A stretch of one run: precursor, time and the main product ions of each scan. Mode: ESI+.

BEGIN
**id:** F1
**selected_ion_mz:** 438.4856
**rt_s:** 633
pic 179.101 intensité 40
pic 189.012 intensité 35
pic 214.248 intensité 42
pic 215.258 intensité 54
pic 216.100 intensité 32
pic 216.258 intensité 31
pic 218.247 intensité 35
pic 226.917 intensité 53
pic 261.211 intensité 33
pic 268.186 intensité 47
pic 270.315 intensité 31
pic 271.084 intensité 40
pic 301.177 intensité 41
pic 353.129 intensité 32
pic 371.160 intensité 100
pic 377.334 intensité 35
pic 391.187 intensité 35
pic 406.095 intensité 36
pic 406.340 intensité 31
pic 434.882 intensité 43
pic 435.202 intensité 35
pic 436.282 intensité 35
pic 436.494 intensité 32
END

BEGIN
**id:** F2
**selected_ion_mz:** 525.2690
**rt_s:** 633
pic 171.132 intensité 31
pic 184.888 intensité 58
pic 203.147 intensité 27
pic 209.032 intensité 28
pic 213.127 intensité 29
pic 226.974 intensité 25
pic 253.875 intensité 30
pic 275.163 intensité 27
pic 279.132 intensité 29
pic 279.218 intensité 26
pic 283.317 intensité 26
pic 288.114 intensité 27
pic 299.104 intensité 30
pic 299.156 intensité 27
pic 301.206 intensité 31
pic 303.138 intensité 25
pic 308.180 intensité 29
pic 312.320 intensité 26
pic 320.863 intensité 49
pic 327.227 intensité 27
pic 347.178 intensité 31
pic 355.257 intensité 30
pic 388.849 intensité 56
pic 403.481 intensité 29
pic 421.160 intensité 31
pic 437.289 intensité 29
pic 441.189 intensité 26
pic 442.303 intensité 31
pic 455.185 intensité 33
pic 457.263 intensité 26
pic 506.527 intensité 26
pic 522.594 intensité 100
pic 522.812 intensité 30
pic 523.368 intensité 58
pic 523.398 intensité 31
pic 523.599 intensité 53
END

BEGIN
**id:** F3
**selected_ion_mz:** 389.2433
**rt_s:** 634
pic 126.986 intensité 21
pic 149.024 intensité 87
pic 167.034 intensité 17
pic 172.113 intensité 24
pic 184.884 intensité 19
pic 221.136 intensité 17
pic 239.098 intensité 21
pic 241.192 intensité 19
pic 245.087 intensité 20
pic 252.872 intensité 19
pic 253.144 intensité 22
pic 260.100 intensité 17
pic 262.706 intensité 19
pic 266.166 intensité 19
pic 278.149 intensité 20
pic 289.197 intensité 17
pic 309.194 intensité 20
pic 315.190 intensité 23
pic 318.175 intensité 18
pic 325.326 intensité 19
pic 330.179 intensité 21
pic 331.166 intensité 21
pic 333.207 intensité 19
pic 334.199 intensité 43
pic 345.183 intensité 20
pic 346.210 intensité 40
pic 347.208 intensité 72
pic 359.219 intensité 22
pic 360.937 intensité 21
pic 362.257 intensité 20
pic 371.129 intensité 18
pic 372.235 intensité 20
pic 374.238 intensité 100
pic 375.230 intensité 31
pic 387.171 intensité 19
pic 387.250 intensité 18
END

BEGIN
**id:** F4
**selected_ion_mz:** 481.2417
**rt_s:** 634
pic 170.111 intensité 4
pic 315.161 intensité 7
pic 331.167 intensité 6
pic 441.298 intensité 100
pic 441.432 intensité 6
pic 442.301 intensité 26
pic 443.306 intensité 6
pic 478.306 intensité 5
END

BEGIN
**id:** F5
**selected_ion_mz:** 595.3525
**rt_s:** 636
pic 150.132 intensité 9
pic 158.127 intensité 6
pic 158.964 intensité 7
pic 173.078 intensité 8
pic 191.105 intensité 8
pic 215.093 intensité 6
pic 219.063 intensité 5
pic 226.951 intensité 9
pic 235.128 intensité 6
pic 275.160 intensité 9
pic 278.185 intensité 7
pic 347.252 intensité 7
pic 350.956 intensité 6
pic 362.921 intensité 6
pic 374.224 intensité 5
pic 385.415 intensité 5
pic 386.240 intensité 5
pic 443.508 intensité 5
pic 458.852 intensité 5
pic 482.225 intensité 5
pic 483.253 intensité 11
pic 520.296 intensité 29
pic 521.297 intensité 6
pic 522.302 intensité 6
pic 523.281 intensité 20
pic 524.290 intensité 11
pic 525.284 intensité 14
pic 538.306 intensité 100
pic 539.311 intensité 36
pic 540.310 intensité 7
pic 577.368 intensité 8
pic 587.423 intensité 5
pic 593.370 intensité 9
pic 593.410 intensité 6
pic 593.476 intensité 7
pic 593.589 intensité 6
END

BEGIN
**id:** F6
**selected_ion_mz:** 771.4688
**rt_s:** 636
pic 96.049 intensité 17
pic 116.041 intensité 14
pic 176.152 intensité 15
pic 176.940 intensité 15
pic 226.952 intensité 100
pic 239.144 intensité 15
pic 248.093 intensité 15
pic 288.317 intensité 15
pic 294.944 intensité 17
pic 297.235 intensité 15
pic 307.219 intensité 16
pic 310.248 intensité 15
pic 367.221 intensité 15
pic 414.302 intensité 18
pic 430.911 intensité 14
pic 465.961 intensité 14
pic 490.210 intensité 15
pic 491.260 intensité 73
pic 492.263 intensité 30
pic 494.279 intensité 31
pic 498.901 intensité 20
pic 519.289 intensité 14
pic 520.331 intensité 14
pic 521.310 intensité 75
pic 521.394 intensité 14
pic 555.409 intensité 15
pic 566.888 intensité 27
pic 587.486 intensité 15
pic 593.405 intensité 16
pic 610.450 intensité 19
pic 617.353 intensité 17
pic 629.478 intensité 15
pic 702.420 intensité 16
pic 702.657 intensité 14
pic 768.535 intensité 21
pic 769.512 intensité 17
END

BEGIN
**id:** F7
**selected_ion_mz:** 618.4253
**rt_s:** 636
pic 135.075 intensité 8
pic 175.147 intensité 9
pic 177.138 intensité 8
pic 180.083 intensité 8
pic 201.070 intensité 8
pic 256.281 intensité 9
pic 293.078 intensité 14
pic 294.085 intensité 12
pic 321.221 intensité 8
pic 349.143 intensité 25
pic 350.151 intensité 15
pic 387.194 intensité 14
pic 405.207 intensité 84
pic 406.210 intensité 27
pic 407.217 intensité 11
pic 442.368 intensité 8
pic 443.251 intensité 18
pic 444.256 intensité 9
pic 447.258 intensité 8
pic 460.247 intensité 11
pic 461.267 intensité 73
pic 462.272 intensité 42
pic 464.284 intensité 12
pic 465.265 intensité 8
pic 497.352 intensité 9
pic 499.315 intensité 27
pic 500.322 intensité 11
pic 517.331 intensité 100
pic 518.336 intensité 19
pic 519.338 intensité 11
pic 524.397 intensité 8
pic 571.436 intensité 12
pic 572.432 intensité 9
pic 615.343 intensité 13
pic 615.432 intensité 11
pic 616.422 intensité 8
END

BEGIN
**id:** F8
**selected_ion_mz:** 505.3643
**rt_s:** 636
pic 159.964 intensité 7
pic 165.010 intensité 6
pic 172.094 intensité 13
pic 179.067 intensité 6
pic 226.986 intensité 6
pic 233.148 intensité 17
pic 235.020 intensité 7
pic 235.982 intensité 6
pic 247.169 intensité 7
pic 252.868 intensité 11
pic 275.164 intensité 100
pic 276.169 intensité 26
pic 318.207 intensité 6
pic 318.251 intensité 7
pic 334.306 intensité 6
pic 345.244 intensité 10
pic 346.244 intensité 11
pic 347.253 intensité 7
pic 348.262 intensité 6
pic 351.101 intensité 7
pic 352.329 intensité 6
pic 363.246 intensité 10
pic 406.858 intensité 6
pic 433.245 intensité 8
pic 437.164 intensité 7
pic 439.177 intensité 7
pic 440.984 intensité 7
pic 441.297 intensité 14
pic 447.331 intensité 7
pic 457.276 intensité 6
pic 459.383 intensité 7
pic 463.785 intensité 6
pic 485.353 intensité 7
pic 496.828 intensité 7
pic 502.500 intensité 7
pic 503.284 intensité 12
END

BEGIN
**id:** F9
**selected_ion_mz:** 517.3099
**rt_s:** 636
pic 97.077 intensité 7
pic 133.084 intensité 9
pic 151.077 intensité 9
pic 163.106 intensité 7
pic 169.092 intensité 9
pic 185.063 intensité 16
pic 234.161 intensité 11
pic 242.917 intensité 7
pic 243.942 intensité 11
pic 253.051 intensité 16
pic 275.159 intensité 26
pic 276.160 intensité 12
pic 287.163 intensité 14
pic 293.080 intensité 26
pic 298.186 intensité 11
pic 301.216 intensité 7
pic 315.191 intensité 13
pic 317.221 intensité 9
pic 334.743 intensité 9
pic 344.230 intensité 10
pic 345.242 intensité 8
pic 348.199 intensité 7
pic 349.142 intensité 17
pic 350.149 intensité 12
pic 398.444 intensité 8
pic 405.208 intensité 74
pic 405.322 intensité 7
pic 406.214 intensité 27
pic 441.294 intensité 9
pic 461.269 intensité 100
pic 462.272 intensité 44
pic 463.277 intensité 18
pic 477.312 intensité 21
pic 483.360 intensité 7
pic 515.312 intensité 10
pic 515.355 intensité 11
END

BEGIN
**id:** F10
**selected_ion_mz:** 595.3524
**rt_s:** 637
pic 209.156 intensité 11
pic 226.951 intensité 12
pic 231.148 intensité 9
pic 231.172 intensité 15
pic 254.286 intensité 8
pic 275.160 intensité 19
pic 276.170 intensité 10
pic 285.296 intensité 8
pic 294.931 intensité 9
pic 295.155 intensité 9
pic 303.231 intensité 9
pic 325.062 intensité 8
pic 347.260 intensité 9
pic 357.237 intensité 8
pic 408.315 intensité 8
pic 437.658 intensité 8
pic 441.296 intensité 9
pic 459.281 intensité 9
pic 483.249 intensité 9
pic 498.306 intensité 10
pic 510.329 intensité 8
pic 520.289 intensité 25
pic 521.305 intensité 11
pic 522.147 intensité 9
pic 523.280 intensité 18
pic 524.283 intensité 10
pic 525.291 intensité 28
pic 538.304 intensité 100
pic 538.637 intensité 8
pic 539.310 intensité 67
pic 540.307 intensité 24
pic 554.161 intensité 9
pic 556.332 intensité 10
pic 592.332 intensité 10
pic 592.458 intensité 12
pic 593.397 intensité 15
END

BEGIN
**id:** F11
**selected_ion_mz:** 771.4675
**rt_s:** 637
pic 123.118 intensité 12
pic 158.962 intensité 37
pic 165.048 intensité 12
pic 189.167 intensité 17
pic 226.951 intensité 100
pic 242.916 intensité 13
pic 243.085 intensité 14
pic 277.143 intensité 17
pic 280.159 intensité 20
pic 307.226 intensité 15
pic 337.274 intensité 14
pic 347.248 intensité 14
pic 349.261 intensité 13
pic 357.171 intensité 14
pic 362.924 intensité 33
pic 362.991 intensité 16
pic 371.235 intensité 15
pic 430.913 intensité 49
pic 433.301 intensité 13
pic 486.369 intensité 14
pic 491.262 intensité 59
pic 492.273 intensité 14
pic 494.328 intensité 14
pic 494.557 intensité 22
pic 498.903 intensité 50
pic 521.201 intensité 14
pic 521.302 intensité 53
pic 522.311 intensité 13
pic 566.888 intensité 24
pic 595.135 intensité 14
pic 609.447 intensité 30
pic 619.787 intensité 14
pic 634.868 intensité 20
pic 661.474 intensité 14
pic 702.395 intensité 14
pic 768.532 intensité 19
END

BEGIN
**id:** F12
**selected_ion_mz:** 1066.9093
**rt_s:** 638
pic 238.919 intensité 11
pic 252.873 intensité 8
pic 265.960 intensité 8
pic 287.171 intensité 8
pic 315.142 intensité 8
pic 367.010 intensité 8
pic 371.143 intensité 9
pic 381.198 intensité 9
pic 387.859 intensité 8
pic 390.852 intensité 8
pic 405.120 intensité 8
pic 430.907 intensité 14
pic 439.329 intensité 10
pic 441.212 intensité 8
pic 441.271 intensité 8
pic 494.562 intensité 100
pic 495.562 intensité 55
pic 496.002 intensité 9
pic 496.574 intensité 8
pic 499.380 intensité 12
pic 499.607 intensité 8
pic 518.556 intensité 9
pic 529.265 intensité 11
pic 534.801 intensité 9
pic 566.882 intensité 11
pic 590.836 intensité 10
pic 641.204 intensité 8
pic 702.845 intensité 9
pic 723.262 intensité 9
pic 724.178 intensité 8
pic 740.740 intensité 8
pic 785.587 intensité 9
pic 825.782 intensité 8
pic 990.762 intensité 8
pic 1000.779 intensité 8
pic 1022.751 intensité 8
END

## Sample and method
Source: Cyanobacteria
Mass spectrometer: maXis
Preparation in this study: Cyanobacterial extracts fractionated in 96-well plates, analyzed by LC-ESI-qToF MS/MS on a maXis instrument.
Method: LC-ESI-qToF MS/MS, maXis
Project: Cyanobacteria
